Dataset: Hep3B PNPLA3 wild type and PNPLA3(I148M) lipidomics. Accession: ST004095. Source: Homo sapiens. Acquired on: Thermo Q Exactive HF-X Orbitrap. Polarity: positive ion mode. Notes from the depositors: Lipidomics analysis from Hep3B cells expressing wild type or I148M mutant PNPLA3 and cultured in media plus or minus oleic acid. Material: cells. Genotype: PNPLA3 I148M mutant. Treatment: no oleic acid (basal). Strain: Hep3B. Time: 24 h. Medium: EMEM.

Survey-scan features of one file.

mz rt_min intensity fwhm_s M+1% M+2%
853.7249 20.21 1.3e7 17 67 23
848.7695 20.23 2.0e9 7 59 19
1679.5060 20.23 1.4e8 6 118 76
1634.5213 20.23 1.8e7 4 134 72
577.5185 20.24 8.1e7 7 42 9
1653.4903 20.26 1.5e8 5 113 72
549.4872 20.26 1.2e8 8 35 -
822.7539 20.27 1.6e9 7 56 17
1627.4744 20.27 1.2e8 5 121 67
523.4716 20.27 7.2e7 6 36 7
827.7092 20.27 1.2e7 9 70 40
796.7382 20.29 6.3e8 5 56 16
551.5030 20.29 6.2e7 6 37 8
1601.4590 20.29 6.0e7 5 116 70
1575.4425 20.29 1.5e7 4 103 61
950.8160 20.30 7.5e7 6 62 -
601.5181 20.32 2.1e7 6 37 -
924.8004 20.33 1.2e8 5 63 -
1758.5554 20.33 1.3e7 10 - -
964.8313 20.35 1.5e7 7 65 33
879.7406 20.35 1.3e7 10 76 24
898.7845 20.38 4.6e7 5 62 -
938.8157 20.38 3.8e7 6 57 21
1002.8474 20.39 1.2e7 5 77 -
900.8005 20.41 5.4e8 6 67 22
810.7537 20.41 6.1e7 5 56 19
912.8004 20.41 3.0e7 7 64 -
905.7562 20.41 1.2e7 5 63 26
1757.5517 20.41 1.0e7 11 - -
1759.5598 20.43 8.4e6 12 81 50
888.8006 20.45 5.1e8 5 65 22
976.8318 20.45 3.3e7 6 71 -
886.7845 20.45 1.3e7 5 61 -
1745.5529 20.45 1.1e7 9 158 80
893.7559 20.45 9.4e6 5 56 31
589.5184 20.47 2.7e7 6 38 -
1734.5560 20.47 2.3e7 5 63 29
1719.5372 20.47 1.3e7 5 109 60
862.7852 20.48 1.2e9 5 60 20
1707.5360 20.48 3.3e7 5 130 71
867.7403 20.48 2.0e7 6 66 21
1028.8633 20.48 8.5e6 6 74 32
950.8163 20.50 9.0e7 6 63 -
563.5028 20.50 4.6e7 6 39 -
1681.5217 20.50 3.8e7 4 99 64
836.7697 20.51 8.9e8 5 57 18
1655.5062 20.51 2.4e7 4 107 77
841.7249 20.51 1.8e7 6 49 18
537.4873 20.52 1.7e7 6 40 7
1629.4912 20.52 9.2e6 4 103 58
810.7540 20.54 2.0e8 4 55 17
914.8163 20.54 4.8e7 12 69 25
924.8008 20.55 1.2e8 4 67 -
978.8476 20.57 3.4e8 5 73 29
1002.8478 20.57 2.1e7 4 81 -
983.8027 20.57 9.6e6 5 60 26
952.8322 20.60 9.0e8 5 70 24
957.7870 20.60 2.0e7 5 70 29
1887.6300 20.60 9.7e6 5 126 79
702.6215 20.61 1.8e7 25 - -
926.8164 20.63 4.8e8 5 65 23
1004.8627 20.63 1.9e7 6 82 31
940.8310 20.63 1.9e7 6 77 27
931.7722 20.63 1.2e7 4 64 26
369.3512 20.64 2.2e7 4 - -
714.6174 20.64 1.7e7 4 - -
1837.6153 20.64 8.6e6 5 89 84
824.7686 20.66 2.0e7 5 56 -
907.7715 20.66 1.8e7 5 73 -
1811.6007 20.66 1.3e7 5 131 80
902.8163 20.67 1.8e9 5 65 21
1787.5981 20.67 6.5e7 5 107 71
1785.5869 20.67 9.8e6 5 113 -
1761.5840 20.69 1.4e8 4 127 79
603.5340 20.69 1.2e8 6 43 12
881.7560 20.69 1.9e7 6 67 15
876.8008 20.70 3.1e9 6 61 20
1735.5686 20.70 2.8e8 5 122 79
884.4389 20.70 9.2e6 5 - -
869.2590 20.72 1.0e7 5 - -
1709.5529 20.73 2.6e8 5 111 72
577.5184 20.73 2.4e8 7 41 9
876.7204 20.73 1.2e7 5 - -
850.7851 20.76 2.4e9 5 60 19
1683.5371 20.76 2.9e8 5 117 69
855.7403 20.76 1.6e7 8 54 17
1657.5213 20.78 1.7e8 5 119 71
551.5027 20.80 1.6e8 6 41 9
1631.5057 20.80 8.8e7 5 109 61
824.7694 20.81 1.5e9 6 55 17
549.4870 20.81 1.2e7 6 42 -
523.4715 20.81 8.8e6 6 39 -
579.5339 20.82 2.0e7 5 41 9
829.7243 20.82 1.6e7 5 56 -
902.8162 20.84 4.6e8 5 62 22
952.8317 20.84 2.4e7 5 74 -
966.8473 20.84 2.0e7 5 67 30
926.8163 20.87 1.3e7 5 62 -
881.7558 20.87 9.6e6 5 88 31
1723.5667 20.87 9.2e6 5 127 82
981.8660 20.88 6.5e7 5 - -
940.8313 20.88 1.9e7 6 61 -
928.8317 20.90 2.2e8 9 64 24
838.7850 20.90 1.4e8 5 55 17
862.7845 20.90 8.5e6 5 51 -
916.8320 20.91 3.6e8 5 65 22
954.8475 20.91 2.3e8 5 71 25
369.3512 20.91 1.5e7 5 29 -
617.5495 20.93 1.4e7 5 40 13
1789.6141 20.93 8.7e6 5 144 92
890.8165 20.95 1.0e9 5 62 21
1763.6003 20.95 2.6e7 5 103 72
895.7721 20.95 2.2e7 5 60 16
978.8474 20.96 1.1e7 7 85 -
591.5340 20.97 3.5e7 6 38 11
1737.5846 20.97 2.6e7 5 118 78
864.8009 20.99 9.6e8 5 59 19
869.7562 20.99 2.4e7 6 59 20
1711.5685 20.99 2.3e7 5 135 91
1006.8787 21.02 6.5e7 9 72 31
565.5185 21.02 2.4e7 6 42 8
1685.5531 21.02 1.1e7 4 120 79
838.7852 21.03 3.6e8 5 58 18
952.8322 21.03 1.8e7 4 61 -
843.7404 21.03 1.4e7 4 60 19
980.8634 21.05 2.4e8 6 70 27
1032.8943 21.05 1.4e7 5 79 36
968.8630 21.05 9.9e6 8 78 -
985.8188 21.05 9.4e6 4 69 22
942.8473 21.06 2.6e7 13 71 28
369.3513 21.08 1.1e7 4 31 -
935.8032 21.11 2.3e7 5 66 22
958.8666 21.11 1.8e7 6 30 -
986.8731 21.11 8.6e6 5 66 -
930.8477 21.12 1.1e9 5 66 24
1843.6616 21.12 2.6e7 5 129 87
1817.6473 21.14 5.6e7 4 137 92
631.5653 21.14 4.2e7 5 49 13
904.8321 21.15 2.2e9 6 63 21
1791.6314 21.15 1.3e8 4 134 84
909.7882 21.15 2.4e7 6 64 21
1765.6158 21.18 1.2e8 4 123 77
605.5496 21.18 7.6e7 8 41 11
928.8316 21.18 1.8e7 5 77 -
603.5343 21.18 1.8e7 8 - -
1739.5997 21.21 1.5e8 4 115 75
886.4832 21.21 8.8e6 4 - -
871.2476 21.21 8.5e6 4 - -
878.8164 21.23 2.5e9 6 61 20
577.5184 21.23 6.4e7 8 39 -
883.7715 21.23 2.6e7 6 70 19
1713.5842 21.24 9.3e7 4 114 70
579.5341 21.25 1.1e8 6 41 9
551.5028 21.25 5.4e7 6 38 7
852.8009 21.27 1.5e9 5 60 18
1687.5683 21.27 6.1e7 4 112 71
857.7561 21.28 2.8e7 5 55 18
369.3512 21.31 2.3e8 4 29 4
666.6182 21.31 3.0e7 5 58 16
1211.1393 21.31 2.5e7 4 91 43
1263.1708 21.31 1.9e7 5 114 48
1807.6929 21.31 1.3e7 4 129 86
982.8790 21.33 6.2e7 8 79 -
692.6335 21.33 1.7e7 4 56 14
944.8634 21.34 1.1e8 6 70 27
866.8166 21.36 8.0e7 4 63 20
918.8481 21.37 3.6e8 6 67 23
1032.8942 21.37 9.2e6 5 68 -
956.8635 21.39 6.2e7 11 75 -
1006.8788 21.39 1.8e7 5 70 -
923.8034 21.39 1.6e7 6 65 23
718.6484 21.39 1.2e7 6 53 15
892.8322 21.43 4.1e8 6 62 21
897.7872 21.43 2.0e7 5 65 22
970.8787 21.45 1.0e7 12 68 -
1008.8941 21.46 3.6e7 11 73 -
1034.9098 21.46 1.9e7 9 71 30
866.8165 21.48 1.9e8 5 59 19
871.7719 21.48 1.1e7 4 53 18
1291.2023 21.49 1.3e7 4 103 45
369.3512 21.52 1.5e8 5 31 4
984.8930 21.52 5.3e7 14 69 31
1381.2492 21.52 1.1e7 5 107 67
958.8788 21.54 4.8e8 5 69 25
744.6646 21.54 1.8e8 5 57 18
1471.2957 21.54 3.4e7 4 109 63
963.8342 21.54 1.1e7 6 68 26
1659.4948 21.55 1.1e7 5 129 82
659.5964 21.57 1.3e7 5 46 20
1873.7090 21.57 1.1e7 5 130 97
932.8634 21.58 1.1e9 6 67 23
937.8186 21.58 2.6e7 6 68 24
1847.6940 21.58 2.0e7 4 135 92
770.6804 21.59 1.0e7 4 61 17
1821.6783 21.61 2.8e7 4 124 86
633.5809 21.61 2.1e7 7 44 11
605.5497 21.62 1.6e7 7 46 -
906.8479 21.64 1.1e9 6 64 21
911.8027 21.64 2.9e7 6 65 25
1795.6624 21.64 2.9e7 5 133 83
